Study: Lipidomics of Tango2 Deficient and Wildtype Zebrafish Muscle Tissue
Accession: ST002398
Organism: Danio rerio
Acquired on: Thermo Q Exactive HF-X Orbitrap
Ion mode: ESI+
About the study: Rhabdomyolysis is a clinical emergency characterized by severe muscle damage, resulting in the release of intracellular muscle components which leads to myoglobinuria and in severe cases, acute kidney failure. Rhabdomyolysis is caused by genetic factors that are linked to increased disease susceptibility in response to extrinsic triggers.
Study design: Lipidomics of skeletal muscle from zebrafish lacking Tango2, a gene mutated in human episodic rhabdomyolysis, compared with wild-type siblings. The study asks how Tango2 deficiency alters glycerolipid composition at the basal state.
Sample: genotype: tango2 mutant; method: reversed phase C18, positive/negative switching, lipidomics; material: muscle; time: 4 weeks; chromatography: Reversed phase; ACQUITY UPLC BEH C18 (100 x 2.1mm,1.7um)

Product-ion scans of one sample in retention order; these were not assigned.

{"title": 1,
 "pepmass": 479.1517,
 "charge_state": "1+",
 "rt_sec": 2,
 "peaks": [[97.0112,100],[479.1516,8]]}

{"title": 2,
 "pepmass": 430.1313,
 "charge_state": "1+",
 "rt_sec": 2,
 "peaks": [[97.0112,100],[430.1321,6]]}

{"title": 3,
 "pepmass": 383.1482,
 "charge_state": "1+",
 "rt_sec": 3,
 "peaks": [[81.0703,1],[210.0908,1],[343.1358,28],[363.1420,14],[383.1483,100]]}

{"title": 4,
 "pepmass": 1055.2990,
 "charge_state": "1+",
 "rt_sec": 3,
 "peaks": [[73.0475,56],[91.0580,43],[149.0451,28],[167.0559,53],[221.0845,28],[225.0431,45],[239.0953,81],[285.0099,33],[299.0623,100],[300.0627,36],[355.0705,78],[356.0712,38],[359.0291,57],[360.0288,31]]}

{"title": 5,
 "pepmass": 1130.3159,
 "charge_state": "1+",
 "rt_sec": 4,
 "peaks": [[91.0579,58],[149.0449,27],[167.0556,65],[225.0432,61],[239.0953,95],[240.0957,25],[285.0094,36],[299.0620,100],[300.0629,37],[355.0706,71],[356.0715,32],[359.0290,78],[360.0295,31],[361.0274,27]]}

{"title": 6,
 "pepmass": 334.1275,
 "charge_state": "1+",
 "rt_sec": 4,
 "peaks": [[274.1087,3],[294.1151,100],[314.1213,73],[334.1276,35]]}

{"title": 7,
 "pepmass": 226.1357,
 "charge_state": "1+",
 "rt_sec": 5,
 "peaks": [[151.0884,1],[208.1250,1],[226.1358,100]]}

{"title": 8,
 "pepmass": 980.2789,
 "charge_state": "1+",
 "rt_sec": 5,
 "peaks": [[73.0475,33],[91.0580,36],[149.0453,19],[167.0556,44],[221.0843,17],[225.0430,33],[239.0952,60],[285.0093,26],[299.0620,100],[344.9765,15],[355.0693,44],[359.0288,74],[415.0356,20],[429.0912,15]]}

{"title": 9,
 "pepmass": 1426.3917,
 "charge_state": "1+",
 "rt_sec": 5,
 "peaks": [[149.0448,33],[167.0560,60],[217.8951,21],[221.0849,30],[225.0430,72],[239.0952,100],[285.0097,32],[299.0621,88],[300.0618,26],[355.0695,55],[356.0706,18],[359.0293,59],[360.0299,20],[429.0888,17]]}

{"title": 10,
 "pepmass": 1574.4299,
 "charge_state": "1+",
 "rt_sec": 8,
 "peaks": [[149.0453,31],[167.0551,51],[221.0846,30],[225.0431,77],[239.0950,89],[281.0510,15],[285.0098,39],[299.0620,100],[300.0622,16],[344.9733,15],[355.0704,57],[356.0706,15],[359.0287,62],[360.0291,18]]}

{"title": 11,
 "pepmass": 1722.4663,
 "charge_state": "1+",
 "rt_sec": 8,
 "peaks": [[149.0452,34],[167.0559,49],[221.0848,33],[225.0431,75],[239.0954,99],[240.0963,20],[285.0099,23],[299.0621,100],[300.0631,18],[355.0702,49],[356.0717,18],[359.0291,60],[360.0292,21],[429.0906,17]]}

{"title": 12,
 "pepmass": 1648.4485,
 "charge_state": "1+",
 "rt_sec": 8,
 "peaks": [[149.0450,28],[167.0558,52],[216.7893,27],[216.8162,32],[221.0844,31],[225.0431,68],[239.0951,100],[240.0953,16],[285.0102,28],[299.0624,95],[300.0617,23],[355.0700,50],[359.0281,60],[360.0298,16]]}

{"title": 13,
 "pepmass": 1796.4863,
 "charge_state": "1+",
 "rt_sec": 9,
 "peaks": [[149.0449,26],[167.0557,51],[221.0836,27],[225.0434,73],[239.0951,100],[240.0971,15],[285.0094,28],[299.0617,98],[300.0624,28],[344.9768,16],[355.0699,55],[356.0706,15],[359.0296,61],[712.4677,19]]}

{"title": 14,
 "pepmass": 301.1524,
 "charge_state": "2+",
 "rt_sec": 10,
 "peaks": [[56.0503,7],[70.0658,17],[84.0813,26],[85.0767,27],[97.0112,21],[179.0530,7],[190.0863,8],[201.1005,13],[217.3657,8],[241.1339,9],[261.1404,10],[277.1555,24],[281.1468,16],[301.1525,100]]}

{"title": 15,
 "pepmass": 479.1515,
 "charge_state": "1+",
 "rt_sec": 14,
 "peaks": [[97.0112,100],[479.1516,8]]}

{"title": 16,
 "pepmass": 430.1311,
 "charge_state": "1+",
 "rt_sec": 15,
 "peaks": [[97.0112,100],[430.1309,6]]}

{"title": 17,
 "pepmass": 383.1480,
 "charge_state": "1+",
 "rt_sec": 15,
 "peaks": [[81.0704,1],[210.0908,1],[343.1357,29],[363.1420,15],[383.1482,100]]}

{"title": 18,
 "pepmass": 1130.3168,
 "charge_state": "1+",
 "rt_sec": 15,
 "peaks": [[91.0579,57],[149.0449,32],[167.0556,72],[221.0849,28],[225.0430,65],[239.0953,100],[285.0098,39],[299.0619,95],[300.0626,34],[355.0703,79],[357.0678,29],[359.0287,82],[360.0291,29],[361.0264,29]]}

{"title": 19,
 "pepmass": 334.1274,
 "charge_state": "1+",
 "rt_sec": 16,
 "peaks": [[274.1092,3],[294.1150,100],[314.1212,75],[334.1275,37]]}

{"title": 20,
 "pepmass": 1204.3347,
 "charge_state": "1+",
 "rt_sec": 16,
 "peaks": [[91.0579,33],[149.0452,28],[167.0556,52],[221.0850,23],[225.0430,52],[239.0951,75],[285.0109,25],[299.0619,100],[300.0632,29],[355.0702,58],[356.0716,26],[359.0289,71],[360.0291,25],[361.0257,21]]}

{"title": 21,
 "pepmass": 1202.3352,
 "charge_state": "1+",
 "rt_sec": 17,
 "peaks": [[91.0578,24],[149.0448,24],[167.0556,47],[221.0850,24],[225.0432,48],[239.0952,82],[285.0088,23],[299.0620,100],[344.9763,16],[355.0701,60],[359.0290,82],[415.0360,18],[418.9964,12],[429.0880,20]]}

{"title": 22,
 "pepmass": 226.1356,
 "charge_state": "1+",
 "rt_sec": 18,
 "peaks": [[151.0887,1],[208.1252,1],[226.1358,100]]}

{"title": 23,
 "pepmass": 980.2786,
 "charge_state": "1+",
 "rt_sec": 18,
 "peaks": [[73.0475,31],[91.0579,37],[149.0450,20],[167.0559,44],[221.0848,18],[225.0434,38],[239.0954,57],[285.0093,24],[299.0620,100],[344.9767,17],[355.0698,46],[359.0286,74],[415.0389,18],[429.0889,22]]}

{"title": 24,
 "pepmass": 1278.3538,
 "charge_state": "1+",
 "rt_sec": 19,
 "peaks": [[91.0579,22],[167.0558,47],[215.7746,61],[221.0849,29],[225.0428,62],[239.0953,84],[285.0100,33],[299.0616,100],[300.0649,27],[355.0712,61],[356.0717,22],[359.0274,66],[360.0301,23],[361.0282,24]]}

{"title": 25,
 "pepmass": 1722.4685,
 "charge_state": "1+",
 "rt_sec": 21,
 "peaks": [[149.0450,25],[167.0557,43],[221.0849,27],[225.0433,79],[239.0957,96],[240.0968,15],[285.0085,26],[299.0621,100],[300.0621,23],[355.0709,49],[359.0282,53],[360.0301,17],[429.0900,15],[712.7290,19]]}

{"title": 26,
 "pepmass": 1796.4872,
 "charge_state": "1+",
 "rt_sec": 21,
 "peaks": [[149.0452,28],[167.0557,47],[221.0847,35],[225.0430,73],[226.0438,15],[239.0953,100],[240.0963,16],[285.0103,27],[299.0622,100],[300.0632,29],[355.0702,47],[359.0298,60],[360.0313,16],[712.7209,16]]}

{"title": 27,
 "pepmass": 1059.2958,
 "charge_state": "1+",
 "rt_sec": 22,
 "peaks": [[91.0580,100],[167.0558,79],[225.0429,49],[239.0967,86],[241.0924,49],[285.0094,51],[299.0638,92],[300.0630,64],[301.0601,81],[355.0716,44],[356.0707,62],[357.0677,57],[359.0278,52],[361.0273,57]]}

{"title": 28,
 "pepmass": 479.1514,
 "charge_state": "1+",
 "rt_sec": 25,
 "peaks": [[97.0112,100],[479.1512,7]]}

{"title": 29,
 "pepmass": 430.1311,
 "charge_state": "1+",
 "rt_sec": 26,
 "peaks": [[97.0112,100],[430.1310,6]]}

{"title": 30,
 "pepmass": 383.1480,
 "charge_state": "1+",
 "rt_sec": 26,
 "peaks": [[81.0705,1],[210.0907,1],[343.1357,29],[363.1419,14],[383.1482,100]]}

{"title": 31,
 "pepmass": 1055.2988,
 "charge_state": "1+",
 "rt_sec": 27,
 "peaks": [[73.0475,55],[91.0579,48],[149.0450,29],[167.0556,54],[221.0845,24],[225.0432,47],[239.0952,83],[285.0103,33],[299.0621,100],[300.0628,37],[355.0703,74],[356.0710,37],[359.0293,54],[360.0300,25]]}

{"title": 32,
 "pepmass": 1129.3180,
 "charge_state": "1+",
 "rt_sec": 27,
 "peaks": [[91.0580,40],[149.0451,28],[167.0558,55],[221.0842,27],[225.0433,62],[239.0954,94],[285.0098,40],[299.0621,100],[300.0630,34],[355.0705,71],[356.0703,34],[359.0286,90],[360.0291,35],[429.0887,24]]}

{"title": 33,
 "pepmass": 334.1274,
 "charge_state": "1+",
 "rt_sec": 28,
 "peaks": [[274.1092,4],[294.1151,100],[314.1213,73],[334.1278,38]]}

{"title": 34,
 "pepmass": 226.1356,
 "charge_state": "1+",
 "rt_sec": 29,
 "peaks": [[151.0883,1],[184.0889,1],[208.1249,1],[226.1358,100]]}

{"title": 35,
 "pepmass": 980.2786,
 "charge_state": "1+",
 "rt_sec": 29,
 "peaks": [[73.0475,34],[91.0580,40],[149.0449,24],[167.0556,52],[221.0848,19],[225.0435,47],[239.0953,63],[281.0519,14],[285.0093,20],[299.0623,100],[355.0701,50],[359.0285,80],[415.0359,19],[429.0879,21]]}

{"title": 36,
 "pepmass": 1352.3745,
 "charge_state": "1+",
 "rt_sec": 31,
 "peaks": [[149.0455,32],[167.0558,59],[218.2460,21],[221.0842,29],[225.0433,62],[239.0953,92],[240.0966,23],[285.0095,29],[299.0619,100],[300.0625,28],[355.0701,54],[356.0714,25],[359.0293,67],[360.0301,23]]}

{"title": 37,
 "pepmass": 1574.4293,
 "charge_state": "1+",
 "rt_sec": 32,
 "peaks": [[149.0452,33],[167.0555,63],[215.7698,67],[221.0849,38],[225.0431,74],[239.0951,97],[240.0963,20],[285.0104,30],[299.0618,100],[300.0627,22],[355.0704,57],[356.0698,18],[359.0282,53],[360.0280,25]]}

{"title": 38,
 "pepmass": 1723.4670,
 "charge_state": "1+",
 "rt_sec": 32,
 "peaks": [[149.0451,29],[167.0555,50],[221.0847,25],[225.0433,86],[239.0950,100],[240.0953,21],[285.0092,30],[299.0618,95],[300.0615,34],[301.6303,22],[355.0692,48],[356.0714,29],[359.0287,62],[712.2285,24]]}

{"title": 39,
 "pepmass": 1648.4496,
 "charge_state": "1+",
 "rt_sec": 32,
 "peaks": [[149.0447,31],[167.0558,61],[216.7867,31],[216.8133,23],[221.0843,32],[225.0433,67],[239.0953,100],[285.0102,31],[299.0620,98],[300.0616,20],[355.0711,56],[356.0700,23],[359.0278,52],[360.0293,17]]}

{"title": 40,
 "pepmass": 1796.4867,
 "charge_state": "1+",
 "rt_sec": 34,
 "peaks": [[149.0453,28],[167.0556,50],[217.4260,26],[221.0845,33],[225.0435,66],[239.0954,91],[240.0963,19],[285.0096,29],[299.0620,100],[300.0636,16],[355.0702,49],[356.0722,15],[359.0286,52],[360.0302,14]]}

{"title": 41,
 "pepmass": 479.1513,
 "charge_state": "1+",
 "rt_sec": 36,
 "peaks": [[97.0112,100],[479.1519,8]]}

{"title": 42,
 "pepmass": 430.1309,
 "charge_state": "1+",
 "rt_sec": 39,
 "peaks": [[97.0112,100],[430.1318,6]]}

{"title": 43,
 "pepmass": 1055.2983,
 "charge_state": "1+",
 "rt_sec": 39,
 "peaks": [[73.0475,55],[91.0579,47],[149.0451,32],[167.0555,47],[221.0848,24],[225.0432,50],[239.0950,71],[285.0095,32],[299.0620,100],[300.0624,38],[355.0705,70],[356.0703,35],[359.0287,61],[360.0288,21]]}

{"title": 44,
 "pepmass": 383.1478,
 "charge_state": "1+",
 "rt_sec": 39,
 "peaks": [[81.0704,1],[210.0900,1],[343.1356,29],[363.1417,14],[383.1480,100]]}

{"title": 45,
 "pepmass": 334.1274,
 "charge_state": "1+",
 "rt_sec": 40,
 "peaks": [[274.1089,4],[294.1151,100],[314.1212,73],[334.1276,34]]}

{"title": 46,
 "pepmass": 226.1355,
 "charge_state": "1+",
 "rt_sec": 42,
 "peaks": [[151.0886,1],[208.1256,1],[226.1357,100]]}

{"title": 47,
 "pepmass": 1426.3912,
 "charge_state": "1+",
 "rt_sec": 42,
 "peaks": [[149.0449,27],[167.0555,58],[221.0845,36],[225.0428,56],[239.0950,100],[240.0954,19],[285.0096,31],[299.0618,92],[300.0620,25],[301.0597,16],[355.0713,59],[356.0701,24],[359.0285,60],[360.0290,19]]}

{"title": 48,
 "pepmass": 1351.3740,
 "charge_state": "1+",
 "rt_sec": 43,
 "peaks": [[149.0452,36],[167.0561,56],[221.0851,28],[225.0434,74],[239.0953,100],[240.0975,20],[285.0107,36],[299.0620,92],[300.0648,32],[355.0703,59],[356.0707,22],[359.0292,63],[360.0294,23],[415.0375,20]]}

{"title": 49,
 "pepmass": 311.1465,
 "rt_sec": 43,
 "peaks": [[501.8191,88],[892.2489,90],[1180.7815,100]]}

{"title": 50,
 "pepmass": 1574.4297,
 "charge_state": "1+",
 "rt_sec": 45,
 "peaks": [[149.0450,36],[167.0556,57],[221.0851,29],[225.0429,68],[239.0952,98],[240.0956,17],[285.0101,35],[299.0620,100],[300.0630,25],[344.9762,17],[355.0698,61],[356.0713,18],[359.0296,62],[712.2119,21]]}

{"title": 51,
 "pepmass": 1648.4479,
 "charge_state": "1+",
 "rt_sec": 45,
 "peaks": [[149.0454,27],[167.0558,54],[221.0843,32],[225.0428,59],[226.0446,15],[239.0950,100],[285.0098,39],[299.0622,95],[300.0632,20],[355.0688,51],[356.0710,16],[359.0286,68],[360.0305,14],[712.4952,24]]}

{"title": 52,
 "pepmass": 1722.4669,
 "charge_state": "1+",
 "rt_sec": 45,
 "peaks": [[149.0451,27],[167.0560,52],[216.7853,26],[221.0846,33],[225.0435,68],[226.0431,15],[239.0956,100],[240.0953,18],[285.0099,24],[299.0622,90],[300.0623,19],[355.0710,51],[356.0711,19],[359.0291,57]]}

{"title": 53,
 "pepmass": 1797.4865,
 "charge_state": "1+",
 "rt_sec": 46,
 "peaks": [[149.0450,26],[167.0561,53],[215.4838,67],[221.0853,25],[225.0434,72],[239.0953,93],[240.0965,25],[285.0106,27],[299.0620,100],[300.0629,25],[355.0707,47],[356.0715,17],[359.0289,50],[360.0294,23]]}

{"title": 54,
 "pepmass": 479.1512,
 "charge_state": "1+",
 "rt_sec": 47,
 "peaks": [[97.0111,100],[215.6038,3],[479.1513,8]]}

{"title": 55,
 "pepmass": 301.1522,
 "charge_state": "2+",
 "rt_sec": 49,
 "peaks": [[70.0659,17],[84.0814,28],[85.0766,32],[97.0111,24],[104.0709,7],[190.0862,8],[201.1003,18],[217.4521,9],[240.2332,9],[241.1334,10],[261.1405,8],[277.1553,25],[281.1463,17],[301.1524,100]]}

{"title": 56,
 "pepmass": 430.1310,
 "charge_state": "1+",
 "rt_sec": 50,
 "peaks": [[97.0112,100],[430.1311,6]]}

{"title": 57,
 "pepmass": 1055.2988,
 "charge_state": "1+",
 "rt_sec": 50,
 "peaks": [[73.0475,51],[91.0579,45],[149.0453,29],[167.0556,55],[221.0848,29],[225.0430,53],[239.0952,72],[285.0098,35],[299.0620,100],[300.0624,33],[355.0704,77],[356.0707,41],[359.0291,62],[360.0296,30]]}

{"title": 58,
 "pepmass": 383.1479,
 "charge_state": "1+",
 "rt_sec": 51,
 "peaks": [[210.0910,1],[343.1357,31],[360.0298,1],[363.1420,15],[383.1483,100]]}

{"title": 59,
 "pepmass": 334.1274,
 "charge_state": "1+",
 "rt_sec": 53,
 "peaks": [[274.1090,3],[294.1151,100],[314.1214,77],[334.1277,37]]}

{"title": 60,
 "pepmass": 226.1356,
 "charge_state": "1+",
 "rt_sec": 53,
 "peaks": [[151.0884,1],[208.1245,1],[226.1358,100]]}

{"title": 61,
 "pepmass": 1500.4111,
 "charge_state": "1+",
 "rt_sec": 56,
 "peaks": [[149.0453,24],[167.0554,65],[221.0847,27],[225.0435,72],[239.0951,90],[240.0953,23],[285.0102,29],[299.0625,100],[300.0628,28],[301.6820,20],[355.0709,52],[356.0710,18],[359.0290,67],[360.0287,21]]}

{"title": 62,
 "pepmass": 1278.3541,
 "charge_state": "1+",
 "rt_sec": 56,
 "peaks": [[149.0454,23],[167.0554,63],[221.0852,26],[225.0434,61],[239.0955,71],[240.0965,18],[285.0103,32],[299.0625,100],[300.0620,24],[301.0618,19],[355.0714,61],[356.0722,22],[359.0283,53],[360.0274,25]]}

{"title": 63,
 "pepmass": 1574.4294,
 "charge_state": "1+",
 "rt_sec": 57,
 "peaks": [[149.0450,25],[167.0560,60],[221.0845,33],[225.0433,65],[239.0954,92],[240.0954,19],[285.0096,28],[299.0620,100],[300.0625,20],[355.0702,52],[356.0721,22],[359.0282,58],[360.0309,30],[712.1337,24]]}

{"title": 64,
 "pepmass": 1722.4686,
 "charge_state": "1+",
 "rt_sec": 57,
 "peaks": [[149.0453,30],[167.0557,55],[216.7941,37],[221.0847,28],[225.0432,74],[239.0952,100],[240.0964,19],[285.0092,30],[299.0617,99],[300.0635,20],[355.0702,47],[359.0291,54],[360.0287,17],[415.0386,15]]}

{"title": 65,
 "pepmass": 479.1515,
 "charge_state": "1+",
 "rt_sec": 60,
 "peaks": [[97.0112,100],[479.1520,7]]}

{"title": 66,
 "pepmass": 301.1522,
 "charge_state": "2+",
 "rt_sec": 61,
 "peaks": [[70.0658,18],[84.0814,29],[85.0768,34],[97.0112,25],[104.0710,8],[190.0866,10],[201.0999,18],[217.3363,14],[240.2326,8],[241.1341,8],[261.1409,11],[277.1548,23],[281.1465,16],[301.1523,100]]}

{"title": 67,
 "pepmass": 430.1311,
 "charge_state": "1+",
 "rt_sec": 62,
 "peaks": [[97.0112,100],[430.1315,5]]}

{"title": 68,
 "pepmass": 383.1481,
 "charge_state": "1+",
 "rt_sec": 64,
 "peaks": [[81.0703,1],[210.0898,1],[343.1358,30],[363.1420,14],[383.1483,100]]}

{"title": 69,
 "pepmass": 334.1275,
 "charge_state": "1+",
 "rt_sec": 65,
 "peaks": [[274.1096,3],[294.1151,100],[314.1213,72],[334.1275,36]]}

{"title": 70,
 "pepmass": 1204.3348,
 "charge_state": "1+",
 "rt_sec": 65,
 "peaks": [[91.0578,33],[149.0448,24],[167.0558,61],[221.0848,23],[225.0432,56],[239.0951,83],[285.0101,29],[299.0620,100],[300.0624,32],[355.0701,49],[356.0707,22],[359.0290,71],[360.0285,28],[361.0271,20]]}

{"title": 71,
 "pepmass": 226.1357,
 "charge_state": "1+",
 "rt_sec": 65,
 "peaks": [[151.0880,1],[184.0894,1],[208.1243,1],[226.1358,100]]}

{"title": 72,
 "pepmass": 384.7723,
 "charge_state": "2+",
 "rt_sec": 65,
 "peaks": [[62.0608,9],[81.0706,9],[102.0918,100],[123.1172,24],[184.1699,9],[202.1077,17],[216.3362,10],[234.1782,11],[284.1855,9],[334.7276,15],[344.1394,30],[364.1450,20],[384.7724,71],[585.3754,26]]}

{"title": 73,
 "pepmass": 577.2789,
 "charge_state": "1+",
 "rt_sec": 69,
 "peaks": [[142.9388,11],[215.1037,2],[215.1280,2],[577.2789,100]]}

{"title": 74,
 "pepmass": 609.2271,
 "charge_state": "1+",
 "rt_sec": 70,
 "peaks": [[123.0419,1],[174.8867,3],[216.6830,2],[609.2268,100]]}

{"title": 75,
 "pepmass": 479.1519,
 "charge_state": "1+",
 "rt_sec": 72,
 "peaks": [[97.0112,100],[479.1497,7]]}

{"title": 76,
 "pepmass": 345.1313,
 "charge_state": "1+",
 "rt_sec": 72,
 "peaks": [[97.0290,12],[123.0422,38],[137.0575,18],[139.0161,7],[176.0412,10],[179.0685,6],[192.0150,91],[197.0793,23],[199.0374,9],[211.0958,5],[212.9578,66],[213.0528,31],[271.0918,43],[345.1298,100]]}

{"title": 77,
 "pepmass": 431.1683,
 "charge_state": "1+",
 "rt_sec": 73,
 "peaks": [[97.0112,100],[98.0149,27],[123.0425,4],[139.0162,4],[209.0795,5],[213.0525,5],[225.0526,21],[271.0941,25],[283.0905,6],[287.0899,3],[299.0887,12],[357.1316,6],[399.1432,5],[431.1702,36]]}

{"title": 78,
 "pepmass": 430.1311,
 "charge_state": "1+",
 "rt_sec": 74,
 "peaks": [[97.0112,100],[430.1310,6]]}

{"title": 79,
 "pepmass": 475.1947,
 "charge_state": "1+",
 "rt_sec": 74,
 "peaks": [[213.0525,100],[271.0949,93],[345.1305,77]]}

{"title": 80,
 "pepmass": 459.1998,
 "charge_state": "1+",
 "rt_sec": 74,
 "peaks": [[123.0420,38],[139.0158,16],[197.0585,13],[197.0795,17],[213.0530,25],[253.0836,24],[271.0934,44],[311.1245,16],[327.1217,24],[385.1630,21],[443.3578,20],[444.3665,39],[444.8678,12],[459.2019,100]]}

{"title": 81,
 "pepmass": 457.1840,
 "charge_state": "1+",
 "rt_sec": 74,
 "peaks": [[123.0418,100],[137.0571,34],[139.0155,67],[181.0834,49],[183.0627,32],[197.0577,48],[197.0788,33],[209.0577,36],[213.0526,66],[225.0512,46],[271.0943,46],[309.1052,32],[325.1041,55],[383.1475,69]]}

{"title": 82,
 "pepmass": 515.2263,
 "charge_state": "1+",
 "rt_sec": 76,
 "peaks": [[123.0419,37],[139.0158,23],[197.0581,18],[197.0784,12],[213.0536,19],[225.0527,12],[253.0840,21],[271.0936,36],[301.6863,14],[311.1255,13],[327.1197,13],[383.1477,16],[441.1886,24],[515.2206,100]]}

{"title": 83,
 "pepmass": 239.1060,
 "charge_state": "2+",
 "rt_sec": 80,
 "peaks": [[88.0762,2],[89.0602,1],[112.1000,1],[113.0600,1],[123.0806,1],[131.1181,9],[137.0963,1],[152.0376,1],[179.1065,1],[181.0850,2],[193.0903,1],[193.1223,1],[221.1178,1],[239.1062,100]]}

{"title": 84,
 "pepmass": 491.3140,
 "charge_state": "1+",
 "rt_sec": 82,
 "peaks": [[139.0162,8],[197.0596,5],[202.1080,5],[213.0530,16],[215.2433,13],[215.2692,35],[227.0689,7],[269.0814,5],[271.0944,13],[285.1109,8],[287.0894,10],[403.1770,8],[459.2005,4],[491.3111,100]]}

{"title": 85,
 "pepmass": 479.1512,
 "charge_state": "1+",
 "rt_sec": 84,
 "peaks": [[97.0112,100],[479.1499,7]]}

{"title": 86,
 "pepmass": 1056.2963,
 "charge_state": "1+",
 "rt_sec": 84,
 "peaks": [[73.0476,52],[91.0580,53],[149.0453,35],[167.0556,52],[225.0428,50],[239.0952,81],[285.0097,32],[299.0618,100],[300.0629,33],[355.0699,65],[356.0712,29],[357.0692,28],[359.0292,51],[360.0295,26]]}

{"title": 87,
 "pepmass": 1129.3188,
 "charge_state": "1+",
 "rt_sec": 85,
 "peaks": [[91.0579,51],[149.0450,35],[167.0555,62],[221.0853,27],[225.0432,67],[239.0953,99],[240.0959,25],[285.0100,42],[299.0618,100],[300.0630,32],[355.0702,74],[356.0710,40],[359.0289,83],[360.0292,37]]}

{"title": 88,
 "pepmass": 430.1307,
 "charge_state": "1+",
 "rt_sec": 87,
 "peaks": [[97.0112,100],[430.1317,6]]}

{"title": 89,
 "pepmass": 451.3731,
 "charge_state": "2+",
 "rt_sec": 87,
 "peaks": [[146.9821,1],[217.9315,1],[436.3682,14],[436.8700,7],[451.3735,100]]}

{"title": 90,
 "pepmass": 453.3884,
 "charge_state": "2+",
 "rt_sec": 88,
 "peaks": [[210.1859,2],[218.4285,1],[227.2125,1],[437.8761,3],[438.3805,1],[443.8767,1],[444.3857,2],[444.8857,1],[453.3886,100]]}

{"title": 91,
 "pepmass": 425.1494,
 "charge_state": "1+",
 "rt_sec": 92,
 "peaks": [[60.9174,100],[164.8833,38],[252.0263,36],[281.2870,39],[373.8860,35]]}
